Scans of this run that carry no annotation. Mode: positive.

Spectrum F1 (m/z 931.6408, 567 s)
- large (> 33 %): 184.073
- medium (8–33 %): 86.097,125.000
- small (≤ 8 %): 71.074,104.108,185.077,913.637,931.648

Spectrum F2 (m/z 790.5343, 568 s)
- large (> 33 %): 59.061,120.966,164.008,184.073,790.531
- medium (8–33 %): 67.055,71.086,81.070,86.097,95.086,125.000,185.077,186.078,341.304,369.351,649.516,650.523,747.494

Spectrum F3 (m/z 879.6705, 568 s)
- large (> 33 %): 184.073
- medium (8–33 %): 86.097,125.000
- small (≤ 8 %): 104.107,185.077,812.517,879.673

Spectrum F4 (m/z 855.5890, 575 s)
- large (> 33 %): 184.073
- medium (8–33 %): 86.097,125.000
- small (≤ 8 %): 60.082,71.074,104.107,185.077,855.589

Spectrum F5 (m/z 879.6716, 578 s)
- large (> 33 %): 184.073
- medium (8–33 %): 86.097,125.000
- small (≤ 8 %): 71.074,104.107,185.077,879.673

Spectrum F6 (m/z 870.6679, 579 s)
- large (> 33 %): 184.073
- medium (8–33 %): 86.097,125.000,812.616
- small (≤ 8 %): 104.107,185.077,813.619

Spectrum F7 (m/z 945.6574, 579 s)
- large (> 33 %): 184.073
- medium (8–33 %): 86.097,125.000,945.657
- small (≤ 8 %): 67.055,71.074,81.071,95.086,98.985,104.108,185.076

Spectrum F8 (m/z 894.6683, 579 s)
- large (> 33 %): 184.073
- medium (8–33 %): 86.097,125.000,836.615
- small (≤ 8 %): 98.985,104.107,146.982,185.077,837.619

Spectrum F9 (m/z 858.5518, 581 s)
- large (> 33 %): 184.073
- medium (8–33 %): 86.097,125.000,858.563
- small (≤ 8 %): 60.082,71.074,104.108,146.982,185.077,675.529,799.526

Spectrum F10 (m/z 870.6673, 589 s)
- large (> 33 %): 184.073
- medium (8–33 %): 86.097,125.000,812.615
- small (≤ 8 %): 104.107,185.077,219.174,813.618

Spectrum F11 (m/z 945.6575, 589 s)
- large (> 33 %): 184.073
- medium (8–33 %): 86.097,125.000,945.658
- small (≤ 8 %): 67.055,71.074,81.071,95.086,98.985,104.107,185.077

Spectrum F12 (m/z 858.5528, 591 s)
- large (> 33 %): 184.073
- medium (8–33 %): 86.097,125.000,858.549
- small (≤ 8 %): 60.082,104.107,185.077

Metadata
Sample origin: Homo sapiens
Extract: chloroform/methanol (2:1)
Material: plasma
Study: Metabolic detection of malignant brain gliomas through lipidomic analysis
